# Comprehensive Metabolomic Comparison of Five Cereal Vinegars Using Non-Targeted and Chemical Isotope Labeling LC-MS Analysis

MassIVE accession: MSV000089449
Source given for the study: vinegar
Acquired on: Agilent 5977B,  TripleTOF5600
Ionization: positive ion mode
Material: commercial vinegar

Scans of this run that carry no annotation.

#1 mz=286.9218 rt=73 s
vs [above 60% of base peak]: 178.9520 / 222.9425 | s [25-60%]: 160.9084 / 184.9548 / 185.9598 / 194.9472 | m [5-25%]: 84.9614 / 108.9612 / 111.9588 / 134.9621 / 140.9701 / 141.9715 / 148.9410 / 154.9638

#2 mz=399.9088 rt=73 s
vs [above 60% of base peak]: 303.8944 / 340.8261 / 353.8980 | s [25-60%]: 84.9601 / 179.9523 / 182.9497 / 182.9631 / 184.9627 / 195.9313 / 223.9474 / 238.9167 / 239.9239 / 360.8331 / 364.8224

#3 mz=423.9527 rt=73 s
vs [above 60% of base peak]: 304.8971 / 336.9206 | s [25-60%]: 108.9615 / 178.9561 / 182.9651 / 222.9326 / 222.9463 / 223.9400 / 224.9392 | m [5-25%]: 198.9406 / 225.8829 / 275.9727 / 344.8765 / 402.7642

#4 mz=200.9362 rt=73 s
vs [above 60% of base peak]: 108.9605 | s [25-60%]: 138.9748 / 182.9565 | m [5-25%]: 64.9735 / 68.9823 / 80.9693 / 98.9764 / 126.9708 / 144.9285 / 145.9226 / 146.9240 / 154.9655 / 188.9203 / 190.9126

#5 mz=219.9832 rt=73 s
vs [above 60% of base peak]: 109.9626 / 160.9214 / 183.9605 | s [25-60%]: 65.9751 / 139.9736 / 188.9186 / 190.9145 | m [5-25%]: 84.9633 / 99.0278 / 108.9614 / 136.9238 / 155.9718 / 161.9265 / 176.8963

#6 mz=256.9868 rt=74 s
vs [above 60% of base peak]: 84.9619 / 188.9192 | s [25-60%]: 138.9760 / 144.9252 / 145.9281 / 160.9145 / 160.9258 / 161.9235 / 182.9653 / 190.9131 / 206.9302 | m [5-25%]: 141.9079 / 220.8756 / 222.9390

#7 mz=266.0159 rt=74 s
vs [above 60% of base peak]: 183.9618 | s [25-60%]: 109.9626 / 139.9715 / 182.9606 / 188.9182 | m [5-25%]: 68.9828 / 84.9600 / 108.9617 / 126.9348 / 138.9722 / 144.9287 / 160.9267 / 180.9118 / 201.9754

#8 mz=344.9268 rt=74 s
vs [above 60% of base peak]: 84.9595 / 136.9277 / 264.8670 / 308.8479 / 326.8587 | s [25-60%]: 160.9100 / 176.9017 / 188.9144 / 190.9303 / 223.9474 / 240.8850 / 303.8925 / 320.8610 / 326.8294

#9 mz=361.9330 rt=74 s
vs [above 60% of base peak]: 176.9106 / 178.9532 / 222.9440 | s [25-60%]: 84.9577 / 158.8976 / 204.8909 / 222.9313 / 240.8900 / 256.8629 / 268.8730 / 302.8930 / 320.8756 | m [5-25%]: 160.9262 / 202.8873

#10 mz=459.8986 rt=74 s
vs [above 60% of base peak]: 423.8368 | s [25-60%]: 269.8910 / 303.8412 / 349.8399 | m [5-25%]: 182.9564 / 343.8785 / 367.8123 / 377.8352 / 377.8464 / 379.8480 / 386.8137 / 423.2592 / 441.8019 / 441.8524

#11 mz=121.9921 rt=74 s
vs [above 60% of base peak]: 102.9435 | m [5-25%]: 54.9444 / 56.9679 / 80.9413 / 80.9769 / 82.0165 / 84.0813 / 99.9674 / 103.9448 / 118.9142 | w [below 5%]: 55.0244 / 62.9643 / 71.9520 / 80.9667

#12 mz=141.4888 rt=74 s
vs [above 60% of base peak]: 102.9426 / 118.9205 | s [25-60%]: 54.9394 / 55.9492 / 82.9970 / 104.9381 | m [5-25%]: 58.9570 / 68.9865 / 82.0179 / 84.9616 / 93.9589 / 99.9389 / 120.9522 / 122.9109

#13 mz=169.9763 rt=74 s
vs [above 60% of base peak]: 68.9840 | m [5-25%]: 56.9687 / 66.0201 / 68.0510 / 86.9959 / 95.0610 / 102.9429 / 110.0098 / 118.9199 / 120.9558 | w [below 5%]: 67.0249 / 69.9867 / 104.9416 / 129.0412

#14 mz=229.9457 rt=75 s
vs [above 60% of base peak]: 142.9227 / 160.9326 | s [25-60%]: 102.9441 / 118.9218 / 126.9286 / 144.9412 / 188.9282 / 222.8901 | m [5-25%]: 161.9339 / 170.9208 / 177.9222 / 206.9412 / 223.8889 / 224.8925

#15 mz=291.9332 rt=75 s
vs [above 60% of base peak]: 204.9045 | s [25-60%]: 158.9030 / 160.9174 / 222.8893 | m [5-25%]: 84.0856 / 102.9382 / 162.9193 / 176.9088 / 183.9093 / 186.9119 / 211.9085 / 223.8862 / 255.8361 / 256.0981

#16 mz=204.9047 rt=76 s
vs [above 60% of base peak]: 104.9416 / 122.9529 | s [25-60%]: 84.0823 / 142.9218 / 163.9770 | m [5-25%]: 56.9713 / 142.0852 / 145.9728 / 150.9529 / 150.9582 / 158.9074 / 160.9158 / 168.9630 / 176.9198

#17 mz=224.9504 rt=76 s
vs [above 60% of base peak]: 102.9402 / 188.9198 | s [25-60%]: 120.9531 / 166.9539 / 188.9386 | m [5-25%]: 118.9196 / 126.9282 / 136.9263 / 142.9257 / 144.9170 / 148.9473 / 160.9314 / 174.8796 / 178.9936

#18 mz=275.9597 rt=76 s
vs [above 60% of base peak]: 188.9253 | s [25-60%]: 118.9210 / 136.9332 / 142.9243 / 160.9346 / 234.9429 | m [5-25%]: 70.0690 / 84.0847 / 126.9296 / 175.1175 / 206.9359 / 217.0611 / 234.9061 / 257.9603

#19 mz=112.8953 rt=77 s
vs [above 60% of base peak]: 95.0620 | s [25-60%]: 68.0516 | m [5-25%]: 54.0367 / 67.0424 / 81.0438 / 82.0561 / 83.0641 / 96.0622 | w [below 5%]: 83.0683

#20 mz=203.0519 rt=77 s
vs [above 60% of base peak]: 203.0509 | m [5-25%]: 70.0661 / 78.9653 / 120.9559 / 158.1254 / 164.9324 | w [below 5%]: 71.0663

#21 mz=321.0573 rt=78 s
vs [above 60% of base peak]: 118.0870 / 140.0661 | s [25-60%]: 80.9490 / 96.0815 / 97.0789 / 112.8951 / 114.8892 / 146.0215 / 164.9305 / 203.0562 / 205.0584

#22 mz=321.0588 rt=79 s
vs [above 60% of base peak]: 321.0576 | s [25-60%]: 96.9211 / 118.0846 | m [5-25%]: 136.9316 / 140.0650 / 141.0765 / 164.9285 / 204.0969 / 204.1137 / 228.9759 / 229.0967 / 247.0693 / 260.9948 | w [below 5%]: 126.0598

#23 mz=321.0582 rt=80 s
vs [above 60% of base peak]: 321.0568 | s [25-60%]: 118.0871 / 228.9823 | m [5-25%]: 96.9220 / 136.9294 / 168.0658 / 186.0931 / 204.0986 / 204.1222 / 303.0898 | w [below 5%]: 120.0889 / 168.0724 / 189.0458 / 303.0812

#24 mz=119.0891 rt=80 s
vs [above 60% of base peak]: 58.0679 / 59.0720 | m [5-25%]: 55.0568 / 56.0562 / 57.0584 / 60.0786 / 72.0823 / 119.0894 | w [below 5%]: 73.0847

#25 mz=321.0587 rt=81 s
vs [above 60% of base peak]: 321.0550 | m [5-25%]: 84.0849 / 116.0663 / 118.0881 / 136.9321 / 176.0712 / 184.0605 / 228.9827 | w [below 5%]: 96.9248 / 147.0797 / 189.0313 / 204.0949 / 259.1275 / 303.0784

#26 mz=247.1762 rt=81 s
vs [above 60% of base peak]: 70.0671 / 118.0863 | s [25-60%]: 112.0872 / 130.0975 | m [5-25%]: 58.0682 / 59.0759 / 72.0822 | w [below 5%]: 55.0579 / 60.0577 / 71.0508 / 148.0615

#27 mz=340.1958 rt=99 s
vs [above 60% of base peak]: 86.0981 / 132.1021 | s [25-60%]: 195.1133 / 254.1610 | m [5-25%]: 136.0783 / 137.0433 / 167.0370 / 167.1192 / 208.0819 / 209.0670 / 322.1056 / 322.1902 | w [below 5%]: 164.0583 / 189.0851

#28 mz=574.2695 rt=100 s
vs [above 60% of base peak]: 132.1012 | s [25-60%]: 86.0974 | m [5-25%]: 425.1772 / 574.2735 | w [below 5%]: 97.0281 / 116.0698 / 174.1103 / 203.1025 / 215.1383 / 229.0726 / 245.1064 / 396.1770 / 396.1978 / 443.1784

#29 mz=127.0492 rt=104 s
vs [above 60% of base peak]: 110.0211 / 127.0470 | s [25-60%]: 54.0368 / 82.0296 / 84.0426 | m [5-25%]: 53.0423 / 56.0517 / 80.9752 / 86.0600 / 109.0360 / 109.0456 | w [below 5%]: 53.0042

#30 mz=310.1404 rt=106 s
vs [above 60% of base peak]: 70.0675 / 213.1234 | s [25-60%]: 136.0758 / 207.1119 / 310.1407 | m [5-25%]: 96.0451 / 116.0732 / 126.0534 / 165.0550 / 178.1022 / 182.0798 / 193.0956 / 246.1109 / 292.1151

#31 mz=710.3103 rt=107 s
vs [above 60% of base peak]: 355.1622 / 356.1539 | s [25-60%]: 116.0706 / 224.0764 / 240.0977 | m [5-25%]: 129.0653 / 148.0601 / 178.0718 / 195.0771 / 209.0914 / 212.1021 / 227.1023 / 241.0986 / 338.1300

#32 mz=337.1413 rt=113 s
vs [above 60% of base peak]: 128.0710 / 337.1430 | s [25-60%]: 70.0677 | m [5-25%]: 84.0463 / 100.0763 / 146.0642 / 162.0947 / 169.0962 / 181.0962 / 209.0905 / 222.0876 / 226.1246 / 292.1292 / 319.1397

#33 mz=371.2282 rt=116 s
vs [above 60% of base peak]: 173.0921 | s [25-60%]: 70.0667 / 266.9970 | m [5-25%]: 72.0822 / 73.0479 / 171.1503 / 199.1441 / 250.9686 / 281.0490 / 355.0680 | w [below 5%]: 55.0562 / 178.9638 / 248.9902 / 312.1127

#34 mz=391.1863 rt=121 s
vs [above 60% of base peak]: 196.0967 | s [25-60%]: 149.0234 | m [5-25%]: 86.0987 / 96.0448 / 120.0796 / 131.0772 / 159.0784 / 166.0855 / 173.1261 / 208.0640 / 254.1498 | w [below 5%]: 164.0729 / 226.0711 / 233.1476

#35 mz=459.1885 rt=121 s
vs [above 60% of base peak]: 187.0861 / 233.0951 | s [25-60%]: 232.0932 | m [5-25%]: 146.0600 / 147.0600 / 158.0593 / 164.0707 / 165.0737 / 169.0636 / 170.0668 / 197.0605 / 198.0622 / 215.0700 / 216.0741

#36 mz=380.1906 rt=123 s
vs [above 60% of base peak]: 156.0760 / 380.1917 | s [25-60%]: 110.0715 | m [5-25%]: 70.0678 / 84.0462 / 86.0962 / 116.0690 / 120.0779 / 136.0749 / 192.1044 / 197.1264 / 202.0843 / 237.1233 / 265.1174

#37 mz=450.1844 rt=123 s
vs [above 60% of base peak]: 178.0860 / 224.0915 | s [25-60%]: 132.0811 | w [below 5%]: 130.0650 / 242.1894

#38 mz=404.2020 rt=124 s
vs [above 60% of base peak]: 144.1012 | m [5-25%]: 69.0713 / 76.0413 / 98.0976 / 120.0763 / 225.1627 / 227.1059 / 229.1076 / 243.1714 / 257.0747 / 271.1624 / 320.1959 / 350.2002 / 386.1646

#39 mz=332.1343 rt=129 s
vs [above 60% of base peak]: 72.0827 / 86.0975 / 185.1644 | m [5-25%]: 55.0575 / 69.0721 / 213.1598 / 215.1406 / 233.1507 | w [below 5%]: 57.0603 / 120.0680 / 233.1147 / 314.2094

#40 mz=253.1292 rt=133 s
vs [above 60% of base peak]: 70.0663 / 80.0498 / 120.0807 / 122.0970 / 166.0867 / 253.1272 | s [25-60%]: 68.0514 / 108.0450 / 165.0999 / 191.0829 | m [5-25%]: 147.0917 / 193.0947 / 208.1081 / 236.1035

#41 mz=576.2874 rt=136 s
vs [above 60% of base peak]: 219.1319 | s [25-60%]: 132.1011 / 173.1310 | m [5-25%]: 130.0840 / 148.0608 / 183.1123 / 201.1215 / 212.0893 / 229.1266 / 246.1414 / 253.1497 / 339.1797 / 558.2200 / 558.2766

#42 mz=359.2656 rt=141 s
vs [above 60% of base peak]: 72.0826 / 171.1117 | s [25-60%]: 84.0831 / 129.1023 / 143.1178 / 189.1231 | m [5-25%]: 55.0569 / 70.0661 / 86.0984 / 228.1773 / 246.1222 / 270.1818 / 341.1085 / 359.2651

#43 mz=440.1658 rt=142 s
vs [above 60% of base peak]: 178.0845 | s [25-60%]: 132.0797 | m [5-25%]: 105.0721 / 120.0822 / 148.0551 / 217.0825 / 220.0966 / 229.1514 / 235.0906 / 247.1075 / 265.1174 / 279.1364 / 293.1113 / 422.1612

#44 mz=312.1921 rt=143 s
vs [above 60% of base peak]: 70.0667 / 169.1331 | m [5-25%]: 72.0844 / 86.0964 / 110.0709 / 111.0747 / 116.0658 / 116.0760 / 156.0739 / 157.0785 / 197.1286 / 220.0945 / 276.1290 / 294.1466

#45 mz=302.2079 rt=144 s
vs [above 60% of base peak]: 72.0828 / 86.0978 | s [25-60%]: 185.1646 | m [5-25%]: 55.0572 / 69.0717 / 189.1247 / 203.1389 / 213.1608 | w [below 5%]: 57.0596

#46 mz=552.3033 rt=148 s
vs [above 60% of base peak]: 229.1546 | m [5-25%]: 70.0671 / 116.0717 / 347.0972 / 364.1254 | w [below 5%]: 86.0969 / 136.0735 / 196.0942 / 324.1171 / 534.2040

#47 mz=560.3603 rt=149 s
vs [above 60% of base peak]: 229.1530 | s [25-60%]: 116.0721 / 242.1466 / 357.2070 | m [5-25%]: 70.0660 / 86.1000 / 117.0722 / 185.1619 / 215.1369 / 217.1142 / 228.0788 / 243.1318 / 332.2247 / 333.1717

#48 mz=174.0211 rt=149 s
vs [above 60% of base peak]: 95.0382 | s [25-60%]: 174.0232 | m [5-25%]: 67.0433 / 128.0671 | w [below 5%]: 67.0203 / 94.0319 / 111.0259 / 112.0383

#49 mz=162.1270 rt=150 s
vs [above 60% of base peak]: 146.0947 | s [25-60%]: 147.1015 / 162.1248 | m [5-25%]: 91.0549 / 118.0645 / 119.0716 | w [below 5%]: 77.0396 / 95.0587 / 104.0496 / 117.0569 / 144.0801

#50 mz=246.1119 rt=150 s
vs [above 60% of base peak]: 81.0350 | m [5-25%]: 53.0424 / 118.0574 / 145.0649 / 156.0629 / 158.0758 / 159.0885 / 160.0943 / 164.0702 / 172.0955 / 185.0453 / 186.1088 / 200.0682 / 228.1163

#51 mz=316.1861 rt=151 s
vs [above 60% of base peak]: 70.0667 / 116.0723 | s [25-60%]: 86.0976 / 173.1282 / 203.1022 | m [5-25%]: 60.0475 / 84.0485 / 142.0725 / 155.1158 / 158.0906 / 167.0866 / 201.1221 / 213.0877 / 316.1899

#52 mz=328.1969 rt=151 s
vs [above 60% of base peak]: 269.1472 / 328.2014 | s [25-60%]: 241.1536 | m [5-25%]: 70.0671 / 71.0527 / 86.0974 / 138.1238 / 152.0728 / 156.0610 / 164.0780 / 166.1196 / 199.1028 / 215.1217 / 268.1671

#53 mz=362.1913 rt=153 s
vs [above 60% of base peak]: 144.1005 | s [25-60%]: 137.0596 | m [5-25%]: 74.0630 / 191.1076 / 200.1259 / 215.1320 / 245.1386 / 245.1505 / 273.1419 / 302.1446 / 316.1519 / 344.0977 / 344.1533 / 362.1906

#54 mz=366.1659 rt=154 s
vs [above 60% of base peak]: 120.0815 / 366.1616 | s [25-60%]: 154.0480 / 191.1199 / 234.0575 | m [5-25%]: 103.0568 / 116.0721 / 130.0494 / 190.0853 / 218.0514 / 219.1127 / 235.0745 / 251.1514 / 302.1591

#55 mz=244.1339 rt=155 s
vs [above 60% of base peak]: 212.1069 | s [25-60%]: 167.0723 / 213.1123 / 244.1326 | m [5-25%]: 86.0997 / 152.0667 / 156.0782 / 166.0644 / 183.0657 / 184.0756 / 184.1119 / 195.1019 / 198.0841 / 211.0892

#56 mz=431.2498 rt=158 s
vs [above 60% of base peak]: 308.1133 / 413.2159 | s [25-60%]: 72.0820 / 86.0986 / 169.0577 / 170.0504 / 184.0730 / 186.0832 / 187.1465 / 217.0886 / 255.1093 / 283.0932 / 325.1491 | m [5-25%]: 294.1746

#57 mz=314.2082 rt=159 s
vs [above 60% of base peak]: 72.0827 | s [25-60%]: 70.0669 / 116.0712 / 171.1494 | m [5-25%]: 55.0576 / 199.1448 / 215.1389 | w [below 5%]: 225.1581 / 314.2057

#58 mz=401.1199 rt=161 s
vs [above 60% of base peak]: 329.0782 | s [25-60%]: 150.0186 | m [5-25%]: 144.1040 / 192.0636 / 347.0919 / 365.0933 | w [below 5%]: 72.0826 / 79.0200 / 147.0532 / 185.0969 / 196.0586 / 301.0856 / 305.0842 / 383.0962

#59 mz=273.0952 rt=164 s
vs [above 60% of base peak]: 185.0907 / 273.0926 | s [25-60%]: 255.0952 | m [5-25%]: 72.0836 / 84.0810 / 100.0379 / 125.0338 / 142.0790 / 143.0455 / 157.0985 / 167.0816 / 171.0405 / 213.0885 / 227.1009

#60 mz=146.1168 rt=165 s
vs [above 60% of base peak]: 55.0578 / 72.0828 | s [25-60%]: 57.0604 | m [5-25%]: 53.0415 / 56.0522 / 128.0492 | w [below 5%]: 59.0508 / 77.0403 / 91.0553 / 117.0596
